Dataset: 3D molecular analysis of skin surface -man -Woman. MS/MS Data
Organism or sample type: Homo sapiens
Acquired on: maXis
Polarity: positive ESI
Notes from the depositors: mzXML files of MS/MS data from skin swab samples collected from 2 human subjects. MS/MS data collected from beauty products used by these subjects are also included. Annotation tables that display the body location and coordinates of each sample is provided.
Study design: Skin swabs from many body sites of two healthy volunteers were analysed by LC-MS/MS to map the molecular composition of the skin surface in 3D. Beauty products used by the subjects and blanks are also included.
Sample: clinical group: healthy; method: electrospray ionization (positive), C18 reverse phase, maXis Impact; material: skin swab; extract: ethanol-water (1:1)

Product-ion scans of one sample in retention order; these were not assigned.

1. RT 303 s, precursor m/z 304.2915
151.000 136
155.062 156
187.110 133
193.122 183
204.141 133
205.118 143
208.093 173
209.110 126
210.919 123
225.211 139
238.249 213
250.251 266
251.253 156
261.127 166
261.900 143
268.259 678
286.274 1000
287.280 335
294.960 163
299.117 203
302.130 163
302.164 146

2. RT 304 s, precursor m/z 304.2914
119.087 349
151.015 477
155.107 523
159.017 413
197.108 459
199.108 358
201.833 339
205.183 385
211.153 422
214.116 339
223.197 376
224.215 459
231.173 459
245.042 413
251.244 413
256.265 339
265.127 468
268.255 395
286.274 1000
287.276 376
293.727 376
302.687 358

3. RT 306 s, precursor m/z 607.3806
146.087 600
151.113 432
157.019 442
163.112 495
175.092 421
178.110 463
179.070 526
182.109 442
188.105 611
219.124 442
251.124 537
254.146 832
293.213 453
433.334 463
455.318 432
486.921 421
554.309 474
584.572 600
589.361 874
590.495 726
605.284 589
605.431 1000

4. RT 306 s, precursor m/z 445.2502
135.087 373
160.134 627
171.134 822
203.954 458
213.167 373
247.128 432
253.187 399
283.286 381
293.169 449
305.161 399
336.120 441
347.284 415
366.167 399
397.239 407
411.316 492
415.098 373
431.137 364
434.248 1000
434.756 424
435.752 415
438.248 449
443.266 373

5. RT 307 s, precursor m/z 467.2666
95.050 371
121.061 419
145.106 395
155.074 363
171.137 1000
199.182 379
219.124 379
263.206 411
265.160 468
285.162 411
307.170 428
309.074 484
346.851 395
350.213 451
359.024 403
368.184 371
391.189 379
394.270 403
424.243 492
464.776 992
465.237 451
465.279 701

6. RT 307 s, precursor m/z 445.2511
161.069 456
171.135 614
177.043 412
201.144 404
219.124 386
225.155 395
258.113 456
263.138 404
263.232 412
275.096 483
283.065 386
285.202 386
293.932 377
307.262 1000
333.203 386
382.216 395
384.210 377
385.248 518
425.207 439
425.785 421
442.760 465
443.218 667

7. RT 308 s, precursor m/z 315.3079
110.973 294
133.101 315
135.124 231
155.104 371
157.088 336
161.133 238
165.018 245
172.131 405
228.058 266
234.190 245
245.074 385
246.053 294
248.115 329
250.122 413
254.246 1000
255.252 329
256.259 259
261.221 238
263.135 329
279.248 329
298.268 252
300.274 287

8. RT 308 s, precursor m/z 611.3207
95.087 609
133.084 667
151.110 609
155.102 638
175.105 638
177.112 696
187.088 609
210.110 638
241.142 797
274.255 725
294.281 869
333.160 682
335.245 638
338.239 623
358.176 710
502.296 638
527.781 754
575.332 783
576.492 783
608.365 985
608.657 913
609.329 1000

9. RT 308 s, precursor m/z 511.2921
120.091 446
150.136 400
171.139 646
212.071 518
227.124 409
235.097 518
264.162 473
284.091 527
330.192 427
331.708 500
343.114 482
347.236 473
353.281 446
404.267 409
451.093 1000
452.111 427
481.281 418
500.665 455
500.790 518
508.803 464
509.273 436
509.298 518

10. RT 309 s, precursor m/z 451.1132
98.915 500
185.101 513
191.109 619
201.051 645
201.144 684
214.159 500
224.123 842
251.117 592
252.112 527
255.062 671
293.165 500
334.171 553
377.028 487
385.276 671
389.200 671
395.266 540
403.227 619
413.268 619
431.728 974
435.271 553
449.288 1000
449.321 632

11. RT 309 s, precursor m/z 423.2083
155.067 506
171.115 482
177.046 682
177.099 482
203.028 635
217.102 482
237.148 459
284.843 565
320.279 541
322.144 623
334.888 717
343.353 706
355.090 529
359.148 659
373.254 541
381.730 576
398.215 565
403.291 600
407.241 494
413.183 717
415.257 482
421.255 1000

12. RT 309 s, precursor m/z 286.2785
177.120 238
197.148 269
199.078 208
207.138 277
219.086 231
221.035 261
223.078 238
228.975 369
238.246 308
244.996 269
245.750 285
250.185 269
251.212 362
259.201 308
268.268 1000
269.262 315
271.208 315

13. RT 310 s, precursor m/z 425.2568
125.097 152
169.041 173
180.147 148
196.980 162
206.034 202
219.116 148
219.139 184
254.307 181
278.092 148
294.793 202
319.119 188
331.944 152
346.117 159
359.220 188
362.221 206
374.659 166
404.163 181
405.168 188
409.256 159
414.726 166
417.214 166
423.230 1000

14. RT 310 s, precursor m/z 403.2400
204.107 387
220.065 468
231.143 371
233.086 419
243.162 419
270.233 314
293.210 395
294.110 387
313.242 387
335.165 306
339.217 282
348.198 395
349.171 436
359.175 339
369.274 323
383.258 363
385.835 444
396.240 419
400.945 347
401.172 436
401.226 371
401.237 1000

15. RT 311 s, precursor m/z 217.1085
176.826 39
177.004 219
194.999 271
215.119 258
217.105 1000

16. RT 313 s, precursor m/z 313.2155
97.061 667
100.044 651
119.944 1000
125.061 515
145.070 879
171.081 621
182.129 364
200.045 773
203.181 545
205.032 636
212.012 576
233.195 576
245.192 424
249.090 667
251.164 636
283.085 409
283.149 788
294.273 606
311.180 606
311.219 667
311.261 545

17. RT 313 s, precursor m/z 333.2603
93.066 728
110.097 894
111.099 773
115.054 606
133.096 621
151.066 682
156.092 591
165.021 818
168.087 621
172.116 970
175.150 636
189.160 773
213.138 879
229.122 682
255.209 758
256.112 1000
274.237 742
280.123 667
290.242 909
296.305 621
329.891 879
331.081 652

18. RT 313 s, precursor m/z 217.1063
94.106 222
100.078 44
143.030 52
147.941 137
174.992 156
177.099 141
193.094 204
197.055 163
200.050 100
205.132 96
215.086 204
217.103 1000

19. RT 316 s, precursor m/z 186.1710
87.113 116
113.961 160
114.094 172
121.103 136
128.102 140
128.984 134
131.083 80
142.122 386
143.961 142
147.076 53
151.066 160
155.055 145
155.117 80
156.140 142
162.099 166
163.000 116
163.944 116
168.837 42
170.150 128
186.168 1000

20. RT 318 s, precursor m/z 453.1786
130.999 793
133.087 1000
141.069 810
183.095 793
202.912 879
204.984 793
208.070 879
220.101 879
232.102 793
257.116 707
273.109 776
281.143 948
293.217 741
295.182 758
309.144 741
349.662 758
361.199 724
374.235 827
405.215 827
412.208 793
437.315 844
450.249 776

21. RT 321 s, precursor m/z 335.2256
121.103 786
141.019 1000
212.976 875
217.123 643
230.136 946
244.977 643
247.820 375
271.094 643
289.165 571
316.278 482
333.146 839
333.196 536

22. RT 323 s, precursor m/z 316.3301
110.975 226
155.097 308
173.120 308
182.054 274
190.985 288
195.135 274
229.147 301
232.103 281
233.898 404
245.071 254
259.172 322
269.262 308
275.037 336
276.143 274
277.064 418
279.228 315
296.199 349
299.148 219
300.280 260
300.306 247
305.947 254
314.318 1000

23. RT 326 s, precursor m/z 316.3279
127.072 1000
135.004 672
152.884 688
175.073 672
175.150 422
189.124 625
189.209 531
192.185 1000
211.103 656
213.074 891
224.244 688
239.119 844
240.009 172
255.879 359
259.009 594
269.268 750
278.215 547
279.137 828
301.217 625
314.323 516

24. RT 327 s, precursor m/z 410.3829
152.019 399
184.941 215
216.135 337
217.070 221
239.097 239
257.046 209
261.146 264
298.157 460
317.106 196
329.710 276
331.193 294
338.341 251
348.319 227
357.190 282
362.978 221
365.230 233
365.287 233
376.315 331
383.173 374
408.246 749
408.282 221
410.377 1000

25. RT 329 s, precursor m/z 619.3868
121.063 329
133.089 294
171.101 518
183.035 312
188.102 300
227.126 947
241.141 665
253.269 329
348.201 365
358.153 282
389.231 294
397.217 318
413.198 306
415.241 447
429.242 729
543.286 288
562.354 282
599.343 371
600.364 318
613.319 288
616.669 353
617.357 1000

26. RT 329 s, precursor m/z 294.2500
124.050 423
128.054 369
132.940 446
142.122 346
154.903 385
155.911 315
160.132 1000
161.142 415
175.092 400
179.139 354
181.134 392
195.928 339
204.989 323
218.250 408
234.077 369
248.296 346
251.066 400
264.162 392
272.110 385
279.197 315
292.150 369
294.247 431

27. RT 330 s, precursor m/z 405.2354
89.944 631
133.027 754
150.067 708
229.074 877
248.058 738
249.147 738
256.000 677
267.030 600
271.155 615
291.076 892
305.188 938
317.049 631
323.220 677
337.101 584
346.013 600
347.121 615
350.198 969
359.283 600
363.213 1000
364.227 631
400.151 615
403.265 1000

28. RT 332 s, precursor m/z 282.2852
95.052 917
111.078 700
133.004 716
149.095 716
165.085 700
197.187 767
205.126 683
220.159 683
223.009 500
229.086 583
239.193 700
240.225 517
251.227 784
252.262 583
256.001 550
261.156 1000
264.107 683
264.266 733
267.032 683
280.096 600
280.146 567
280.186 617

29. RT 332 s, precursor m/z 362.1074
105.036 291
132.106 219
151.035 214
193.072 190
199.125 219
217.149 267
229.083 1000
250.082 209
256.013 200
267.027 719
268.036 262
273.060 238
285.038 357
286.039 224
293.277 209
296.281 200
303.140 219
314.991 195
324.028 209
327.214 205
343.246 343
360.311 609

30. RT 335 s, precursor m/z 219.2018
111.047 135
128.961 126
153.022 146
158.173 42
178.115 126
187.117 163
188.045 101
196.123 180
202.940 81
217.105 1000
217.175 51

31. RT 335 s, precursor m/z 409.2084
117.960 949
121.965 779
127.108 881
136.918 627
171.008 610
178.093 898
212.192 678
233.149 610
261.165 745
289.141 627
311.253 627
325.043 965
326.865 661
343.146 932
363.187 915
368.119 745
373.399 678
374.257 779
389.263 1000
390.221 745
393.289 763
407.244 779

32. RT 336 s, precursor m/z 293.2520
131.081 147
133.061 127
134.066 138
144.046 102
156.109 113
160.132 1000
161.138 144
162.099 34
162.139 85
177.067 147
179.072 71
188.146 121
216.127 124
219.151 153
249.137 62
252.064 113
253.196 113
259.089 124
273.213 102
275.202 102
278.104 116

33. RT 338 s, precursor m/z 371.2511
113.134 130
128.959 124
184.960 130
205.018 130
216.170 139
237.046 142
248.092 162
254.230 121
255.179 150
255.231 1000
257.065 127
268.273 254
269.274 177
281.944 168
307.906 159
313.241 136
326.660 118
331.128 121
338.275 153
353.265 118
369.169 124
369.211 133

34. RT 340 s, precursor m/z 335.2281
125.092 592
130.999 225
143.090 606
151.110 676
159.113 761
164.160 592
215.092 479
223.869 380
243.028 465
258.275 521
264.113 577
289.151 662
295.162 845
296.116 493
299.255 550
320.350 84
333.151 901
333.195 1000
333.690 606

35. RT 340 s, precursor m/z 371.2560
128.021 333
132.993 305
133.091 284
134.997 319
157.083 326
185.098 333
190.078 326
199.148 312
200.151 383
227.127 305
232.139 326
244.765 305
254.255 383
255.232 823
268.260 638
275.155 319
289.198 305
308.297 312
324.118 461
369.281 277
369.346 362
371.252 1000

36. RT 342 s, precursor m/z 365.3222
109.099 655
133.091 690
178.067 655
201.056 690
202.866 707
205.012 448
211.769 897
215.127 1000
233.879 638
235.068 500
249.112 690
257.084 672
267.052 586
273.122 759
279.207 672
287.202 897
306.124 586
342.071 483
346.220 776
347.258 500
350.265 690
363.244 759

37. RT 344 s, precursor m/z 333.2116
168.976 638
186.093 1000
193.086 621
202.025 896
209.104 724
215.048 724
275.082 448
286.965 707
290.136 896
308.667 862
315.117 534
315.184 793
315.208 741
331.186 931
331.228 672

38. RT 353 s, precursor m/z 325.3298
97.079 269
98.091 233
98.984 228
125.098 269
125.110 249
126.105 280
141.100 487
141.952 254
155.105 280
183.143 233
186.829 280
193.119 238
203.085 238
204.981 223
225.196 259
251.937 254
262.196 228
268.155 238
281.293 1000
283.158 223
285.284 435
323.225 285

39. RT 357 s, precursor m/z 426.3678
115.035 813
123.077 672
129.056 750
138.883 578
147.081 907
153.046 844
215.068 578
233.112 625
253.217 656
263.198 563
286.301 610
291.193 563
307.197 625
307.267 782
308.258 750
308.305 1000
349.222 688
357.143 703
364.313 610
391.235 750
424.212 813
424.257 688

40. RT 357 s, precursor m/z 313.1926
91.053 717
97.096 750
108.051 867
127.150 717
160.113 1000
161.096 633
175.147 583
183.107 350
191.105 667
197.133 383
199.046 533
233.185 483
240.107 633
253.912 200
271.125 433
293.208 483
295.103 717
295.168 400
297.092 683
298.300 667
311.156 650

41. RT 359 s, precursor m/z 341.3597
92.062 261
96.928 373
110.100 296
120.850 204
121.043 394
124.032 246
141.165 197
149.127 352
155.138 317
201.123 239
239.241 310
256.235 268
259.890 268
282.271 282
293.167 261
295.130 275
296.287 1000
299.102 239
303.237 387
334.235 246
336.995 324
339.153 352

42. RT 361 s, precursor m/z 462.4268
119.083 666
124.996 725
146.095 638
177.122 579
209.159 666
227.147 681
305.181 652
313.335 594
325.151 579
327.668 609
333.206 695
361.191 753
365.306 666
385.154 725
396.164 652
401.258 594
403.270 652
445.766 652
459.264 913
460.179 638
460.248 753
460.376 1000

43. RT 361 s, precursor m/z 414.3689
133.091 778
172.173 420
187.142 790
263.163 445
284.160 654
295.265 1000
300.999 543
301.196 506
307.295 445
355.173 555
356.215 432
357.147 445
371.162 913
372.158 852
375.216 605
378.160 543
381.324 432
384.697 580
394.363 531
395.214 457
395.293 555
412.342 827

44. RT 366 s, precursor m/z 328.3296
133.963 113
155.104 238
183.065 278
216.153 278
251.303 40
253.209 245
264.256 410
282.312 285
283.105 252
285.289 324
286.277 285
309.329 185
310.306 1000
310.376 324
310.716 146
310.850 252
311.176 258
311.314 616
313.182 265
325.108 238

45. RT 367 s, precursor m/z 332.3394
91.051 754
117.067 820
119.057 967
119.081 967
120.088 771
135.006 803
136.116 672
187.142 590
191.050 1000
207.100 722
211.094 836
212.235 705
213.240 902
216.779 590
223.107 935
240.993 836
242.029 967
249.074 738
312.301 754
313.184 738
315.191 639
330.318 787

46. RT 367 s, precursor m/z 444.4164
103.058 632
129.058 658
183.116 474
211.123 697
246.137 513
277.732 539
283.266 526
284.264 539
287.728 1000
292.102 618
310.306 566
338.332 513
346.194 513
351.140 566
359.136 579
366.299 539
383.165 605
383.375 934
394.806 605
424.184 921
425.201 632
425.300 605

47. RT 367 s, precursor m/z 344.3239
95.083 709
105.034 709
162.088 772
163.070 481
181.193 532
184.138 519
235.205 494
249.259 506
255.103 481
255.240 519
271.086 582
283.267 1000
284.271 544
289.219 506
294.205 608
297.298 582
298.164 633
298.704 494
303.168 570
308.188 620
322.136 544
342.359 924

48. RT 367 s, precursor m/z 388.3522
109.028 373
135.117 382
156.040 333
159.077 392
160.141 608
193.102 559
235.132 373
241.223 520
283.261 1000
284.264 363
285.262 373
297.178 461
305.984 353
306.145 490
310.246 510
319.086 392
349.133 382
349.181 402
350.153 382
365.709 422
371.287 422
373.276 451

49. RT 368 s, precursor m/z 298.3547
103.067 600
120.138 633
121.096 733
155.109 867
155.968 933
164.152 417
179.000 567
184.208 1000
186.218 667
191.001 600
191.177 483
219.094 733
242.125 750
253.035 817
255.882 333
258.100 333
274.937 700
282.312 600
283.262 400
287.248 633

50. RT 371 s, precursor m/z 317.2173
135.003 197
149.057 553
271.188 592
277.165 250
286.240 698
288.153 500
294.262 526
297.075 79
299.213 684
300.095 605
315.225 1000
315.297 803
315.342 526

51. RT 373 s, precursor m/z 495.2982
156.099 166
181.077 224
184.072 158
185.073 151
273.945 166
309.220 162
313.205 178
349.174 208
351.133 174
365.135 151
366.138 158
383.151 158
423.701 151
451.139 166
451.765 154
453.115 178
454.332 193
459.377 174
484.798 178
493.210 174
493.271 166
493.307 1000

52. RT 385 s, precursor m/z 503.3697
137.058 610
146.097 831
166.034 714
238.156 636
245.134 701
246.171 597
311.249 662
313.278 571
375.177 558
383.152 688
407.325 1000
420.193 571
454.187 728
455.261 584
459.146 584
467.220 714
494.811 610
499.944 623
500.022 805
500.289 558
500.320 701
501.284 571

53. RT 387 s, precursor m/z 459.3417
132.097 209
145.012 237
161.099 232
181.123 180
199.122 332
223.134 199
269.987 266
300.154 194
301.130 232
328.183 246
330.086 190
332.807 190
333.119 190
339.220 209
342.874 204
361.213 246
389.227 223
397.287 261
408.213 199
441.352 246
444.242 194
457.276 1000

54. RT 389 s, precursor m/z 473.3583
130.175 563
169.118 466
226.973 369
232.205 486
235.092 369
271.149 379
291.226 427
309.161 340
318.006 359
328.677 418
367.214 476
377.719 476
393.195 398
399.164 505
410.681 437
427.190 466
427.314 437
449.252 350
451.042 621
462.942 641
470.258 456
471.290 1000

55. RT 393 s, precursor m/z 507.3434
102.073 464
133.080 636
139.078 527
148.979 436
166.088 745
171.061 518
177.111 491
188.096 436
309.276 1000
310.285 473
334.216 455
349.207 464
412.150 445
429.385 555
441.502 464
447.233 464
484.103 545
504.320 782
504.816 509
505.217 473
505.307 837
505.432 455

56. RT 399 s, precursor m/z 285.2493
98.107 420
111.046 318
113.058 341
146.114 420
152.050 68
160.103 591
191.177 204
211.204 1000
222.139 693
223.140 568
229.215 454
231.142 647
231.162 193
234.970 398
241.163 443
247.246 307
280.215 227
283.150 341
283.265 500

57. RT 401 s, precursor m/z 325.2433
99.117 645
110.104 613
155.141 629
159.838 709
186.226 629
187.226 774
200.785 839
202.959 823
221.158 806
249.096 774
254.928 581
265.249 758
275.927 500
277.083 532
277.182 548
281.148 919
284.294 629
286.173 452
297.137 1000
323.181 532
323.247 758
323.276 726

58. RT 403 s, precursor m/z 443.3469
97.096 278
133.085 551
144.074 290
146.088 301
147.117 347
163.001 244
178.103 239
196.067 278
215.927 261
227.057 278
309.277 1000
315.177 602
320.238 290
330.363 290
353.983 239
354.133 295
354.163 244
413.229 329
418.187 273
431.172 278
441.295 483
441.473 239

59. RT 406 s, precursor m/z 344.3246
104.073 353
106.084 1000
107.093 529
159.004 176
169.126 343
172.944 59
225.901 216
247.246 314
255.208 304
265.178 294
268.233 412
283.161 265
283.260 765
284.261 441
306.364 392
311.228 373
341.312 373
342.212 559
342.266 304
342.379 255

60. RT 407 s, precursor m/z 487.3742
113.964 511
125.043 638
134.092 511
142.094 490
144.084 628
146.093 564
150.013 521
155.099 511
177.114 1000
188.110 649
221.155 511
283.285 681
292.027 500
305.831 532
318.063 574
354.265 521
406.213 681
412.312 521
450.801 511
451.279 574
461.752 511
465.317 521

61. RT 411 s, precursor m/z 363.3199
127.148 511
129.040 523
133.085 953
151.014 488
153.046 488
169.192 535
172.217 477
178.117 558
195.119 744
196.123 639
219.171 570
224.184 639
232.186 477
251.085 593
252.984 651
257.241 442
258.058 511
281.248 1000
282.245 791
319.284 500
321.234 465
361.366 477

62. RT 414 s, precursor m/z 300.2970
109.099 505
123.119 336
125.092 346
145.082 383
147.052 411
159.077 346
182.166 346
209.017 336
222.231 299
225.222 364
235.235 383
239.251 421
244.089 299
246.230 364
263.240 869
281.241 411
282.276 766
283.261 1000
283.325 514
284.261 580
285.275 318
298.347 430

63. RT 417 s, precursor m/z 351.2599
105.072 919
161.137 653
165.125 572
185.035 939
204.052 673
230.129 959
235.034 715
239.168 837
266.895 449
269.258 837
291.133 919
293.031 1000
331.287 694
333.217 715
333.301 919
334.016 367
335.305 469
338.146 265
338.322 449
338.417 531
349.184 776
349.263 755
